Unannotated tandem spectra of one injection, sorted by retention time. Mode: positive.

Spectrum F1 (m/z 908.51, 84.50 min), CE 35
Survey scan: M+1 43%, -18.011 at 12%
- S (above 30% of base peak): 890.4870
- M (5-30%): 896.0676; 874.1964; 823.1170; 810.5374; 892.1447; 665.6161; 678.7106; 842.9620; 698.2790; 466.3738; 785.9245; 872.6340; 540.6310; 787.3826; 891.3489; 532.6824; 728.6495

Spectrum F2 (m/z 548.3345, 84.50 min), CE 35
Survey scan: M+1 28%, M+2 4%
- S (above 30% of base peak): 337.2499; 338.3223; 212.0492
- M (5-30%): 530.2524; 531.3098
- W (below 5%): 213.0919; 517.4847; 475.1422; 417.2847; 513.9584; 489.3151; 505.5071; 534.3796; 532.1110; 401.6872

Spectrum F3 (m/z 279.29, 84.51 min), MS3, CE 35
- S (above 30% of base peak): 261.1768; 243.3044
- M (5-30%): 149.0574; 135.0184; 209.0366; 161.0334; 122.8197; 205.0401; 221.1277; 130.9616; 165.0309; 187.2898; 191.1734; 233.3326; 195.1877; 237.2319; 223.2821; 167.0099

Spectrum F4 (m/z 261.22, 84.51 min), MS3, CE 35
- S (above 30% of base peak): 243.2838
- M (5-30%): 119.1006; 148.9691; 233.1857; 137.0787; 120.9578; 190.9552
- W (below 5%): 131.0941; 116.8231; 203.2679; 163.2763; 109.2341; 107.0475; 135.0516; 219.0461; 145.2002; 110.9276; 151.2936

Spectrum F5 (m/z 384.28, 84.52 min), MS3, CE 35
- S (above 30% of base peak): 356.1434; 147.9740; 366.1534; 130.0489; 338.2815; 254.2630
- M (5-30%): 237.1659; 272.1902; 339.0283; 219.3716; 162.6917
- W (below 5%): 295.0385; 163.2996; 122.8857

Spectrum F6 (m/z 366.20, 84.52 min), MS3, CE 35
- S (above 30% of base peak): 129.9649; 237.3217; 219.3260; 338.3215
- M (5-30%): 324.1858; 226.9560; 108.8096
- W (below 5%): 135.1262; 151.3676

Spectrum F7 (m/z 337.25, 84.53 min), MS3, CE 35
- S (above 30% of base peak): 263.3042; 132.9776; 147.1002; 189.0691; 175.2469
- M (5-30%): 161.0416; 135.1058; 121.1606; 216.6835; 159.0624; 245.2252; 177.1213; 319.3496; 137.0468; 265.3250; 289.1619; 127.2407; 123.3469

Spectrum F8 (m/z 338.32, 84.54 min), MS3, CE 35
- S (above 30% of base peak): 162.0945; 264.3574; 172.1268; 134.0303; 194.1808; 149.3104; 135.2288; 106.9818; 246.3912; 245.4626; 174.2106; 177.3397; 150.0079
- M (5-30%): 176.2354; 189.1944; 109.0670; 164.1903; 122.9912

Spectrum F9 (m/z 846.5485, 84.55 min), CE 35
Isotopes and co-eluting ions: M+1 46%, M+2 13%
- S (above 30% of base peak): 729.5215; 595.0928; 812.5165; 291.8500; 828.6573; 670.5190; 746.4592; 829.7320; 655.4210; 786.6465
- M (5-30%): 675.2485; 799.2612; 382.9976; 630.1443; 499.3433; 658.2166

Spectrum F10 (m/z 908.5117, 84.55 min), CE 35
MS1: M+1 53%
- S (above 30% of base peak): 890.3315; 874.4335
- M (5-30%): 891.1622; 510.5022; 382.1941; 787.5660; 564.5967; 781.1835; 859.9716; 846.6046; 732.9424; 810.9423; 566.3633; 855.6028; 719.9803; 862.7990; 848.6157; 716.2419

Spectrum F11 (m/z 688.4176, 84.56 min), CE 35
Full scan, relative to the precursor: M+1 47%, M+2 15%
- S (above 30% of base peak): 670.7210; 505.4804; 678.6363; 642.2789; 617.0436
- M (5-30%): 394.1479; 355.2927; 590.2016; 503.7467; 634.5060; 455.5156; 234.1775; 552.2955; 412.0833; 525.3144; 288.0026; 444.1313; 381.3160

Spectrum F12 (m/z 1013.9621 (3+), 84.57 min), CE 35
- S (above 30% of base peak): 1949.3658; 1970.8158; 1982.4095; 1992.5909; 1858.4265
- M (5-30%): 1947.3334; 1943.1146; 1944.2247; 1998.1656; 1956.1926; 1950.4620; 1892.6511; 1995.9503; 1976.2357; 1955.0692; 1987.1490; 1940.7316; 1910.0165

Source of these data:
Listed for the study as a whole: food metagenome, blank sample
Mass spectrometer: LTQ-FT (Thermo Fisher Scientific)
Sample: food: Natto; organism: food metagenome
Study: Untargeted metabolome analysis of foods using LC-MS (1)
